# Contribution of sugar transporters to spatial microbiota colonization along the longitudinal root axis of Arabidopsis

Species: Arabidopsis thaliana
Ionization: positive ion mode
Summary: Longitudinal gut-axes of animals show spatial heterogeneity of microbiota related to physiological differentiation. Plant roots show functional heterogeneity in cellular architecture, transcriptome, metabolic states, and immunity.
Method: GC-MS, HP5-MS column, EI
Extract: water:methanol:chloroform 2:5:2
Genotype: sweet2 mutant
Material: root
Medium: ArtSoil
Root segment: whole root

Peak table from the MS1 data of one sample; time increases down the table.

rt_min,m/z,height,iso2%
13.04,155.0,4.1e3,-
13.04,317.1,2.7e3,-
13.04,169.0,1.9e3,-
13.04,261.0,1.9e3,-
13.05,260.1,5.0e3,-
13.06,242.2,8.3e3,-
13.06,157.0,2.8e3,-
13.08,221.0,8.4e3,-
13.08,207.0,4.6e3,-
13.08,295.1,3.4e3,-
13.08,281.0,2.8e3,-
13.08,340.9,1.7e3,28
13.08,222.0,2.3e3,-
13.10,191.0,3.4e3,-
13.13,212.1,3.8e3,-
13.13,197.1,7.3e3,-
13.18,416.1,4.0e3,26
13.18,313.0,1.8e3,-
13.19,430.1,2.2e3,24
13.22,299.0,2.8e3,-
13.25,227.1,1.6e4,-
13.25,230.1,2.9e3,-
13.25,150.0,2.3e3,-
13.25,231.0,2.2e3,-
13.25,139.0,1.9e3,-
13.26,317.1,1.4e4,-
13.26,229.1,9.9e3,-
13.26,155.0,8.2e3,-
13.26,156.1,7.4e3,-
13.26,101.0,6.5e3,-
13.26,306.1,6.4e3,-
13.26,175.0,5.1e3,-
13.26,89.0,4.9e3,-
13.26,116.0,4.6e3,-
13.26,115.0,2.9e3,-
13.26,395.2,2.7e3,27
13.26,135.0,2.6e3,-
13.26,171.0,2.5e3,-
13.26,157.0,1.2e4,16
13.26,318.2,6.1e3,-
13.26,422.2,6.0e3,23
13.26,291.1,5.8e3,-
13.26,72.1,5.4e3,-
13.26,128.1,5.3e3,-
13.26,143.0,3.6e3,-
13.26,113.0,3.1e3,-
13.26,161.0,2.8e3,-
13.26,163.0,2.6e3,-
13.26,145.0,2.2e3,-
13.26,160.0,2.0e3,-
13.26,221.1,7.3e3,16
13.26,305.1,4.7e3,-
13.26,177.0,2.6e3,-
13.26,292.1,2.0e3,-
13.28,186.0,4.7e3,-
13.28,172.0,2.2e3,-
13.28,174.1,9.5e3,-
13.28,200.0,1.7e3,-
13.30,257.1,5.2e3,17
13.30,188.1,4.2e3,-
13.37,271.2,2.5e3,-
13.39,295.0,3.5e3,-
13.41,228.0,1.9e3,-
13.42,205.1,8.7e3,-
13.42,217.0,7.4e3,15
13.42,394.2,2.8e3,-
13.42,189.0,2.3e3,-
13.42,229.0,2.1e3,-
13.42,319.1,1.7e3,-
13.42,333.1,1.9e3,-
13.43,116.0,1.3e4,-
13.43,161.1,5.5e3,-
13.43,101.0,5.0e3,-
13.43,88.0,2.1e3,-
13.48,259.1,1.1e4,15
13.48,173.0,3.0e3,-
13.49,349.2,8.8e3,14
13.49,231.1,6.8e3,-
13.49,187.0,2.0e3,-
13.49,187.1,1.7e3,-
13.51,243.1,1.1e4,-
13.51,171.1,1.1e4,-
13.51,186.0,4.6e3,-
13.51,277.1,3.6e3,-
13.51,379.1,1.8e3,-
13.52,307.1,1.3e4,15
13.52,189.0,1.0e4,-
13.52,421.2,2.2e3,-
13.52,394.2,1.4e4,18
13.52,319.1,1.2e4,17
13.52,191.0,7.1e3,-
13.52,221.1,6.2e3,-
13.52,306.1,2.9e3,-
13.52,331.1,2.4e3,-
13.52,222.0,2.1e3,-
13.52,117.0,1.2e4,-
13.52,393.2,5.5e3,-
13.52,305.1,5.3e3,-
13.52,322.1,3.3e3,18
13.52,511.2,2.8e3,-
